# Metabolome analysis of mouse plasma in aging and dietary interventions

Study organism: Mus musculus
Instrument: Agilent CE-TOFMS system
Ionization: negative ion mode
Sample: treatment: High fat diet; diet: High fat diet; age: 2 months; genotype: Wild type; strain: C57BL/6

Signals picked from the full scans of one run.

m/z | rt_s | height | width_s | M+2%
94.995 | 1640 | 1.4e3 | 5 | -
58.972 | 1640 | 4.4e3 | 6 | -
62.026 | 1640 | 2.6e3 | 12 | -
118.800 | 1640 | 1.6e3 | 9 | -
120.492 | 1642 | 4.0e3 | 5 | -
58.696 | 1642 | 3.9e3 | 6 | -
121.163 | 1642 | 2.5e3 | 3 | -
118.984 | 1642 | 1.7e3 | 9 | -
60.207 | 1642 | 6.4e3 | 5 | -
61.117 | 1642 | 2.6e3 | 5 | -
60.093 | 1643 | 1.0e4 | 60 | -
120.173 | 1643 | 7.5e3 | 5 | -
118.148 | 1643 | 2.0e3 | 7 | -
61.354 | 1643 | 1.9e3 | 7 | -
118.667 | 1644 | 1.8e3 | 9 | -
121.817 | 1644 | 1.4e3 | 7 | -
157.039 | 1645 | 2.7e3 | 32 | -
121.227 | 1645 | 2.4e3 | 6 | -
77.993 | 1646 | 3.7e3 | 9 | -
61.090 | 1646 | 3.2e3 | 5 | -
92.571 | 1646 | 1.7e3 | 8 | -
119.924 | 1647 | 7.0e3 | 7 | -
58.910 | 1647 | 4.1e3 | 5 | -
92.526 | 1647 | 2.0e3 | 5 | -
118.477 | 1648 | 1.9e3 | 5 | -
92.191 | 1650 | 4.9e3 | 52 | -
118.965 | 1651 | 1.7e3 | 5 | -
124.035 | 1651 | 1.5e3 | 7 | -
59.842 | 1652 | 9.2e3 | 5 | -
60.854 | 1652 | 2.8e3 | 7 | -
120.243 | 1652 | 5.8e3 | 6 | -
61.436 | 1653 | 1.9e3 | 12 | -
61.720 | 1653 | 1.6e3 | 5 | -
60.185 | 1654 | 6.6e3 | 15 | -
119.969 | 1654 | 6.5e3 | 7 | -
92.147 | 1655 | 1.0e4 | 5 | -
60.324 | 1655 | 5.4e3 | 4 | -
120.620 | 1655 | 3.3e3 | 3 | -
61.090 | 1655 | 3.1e3 | 5 | -
118.851 | 1655 | 1.5e3 | 5 | -
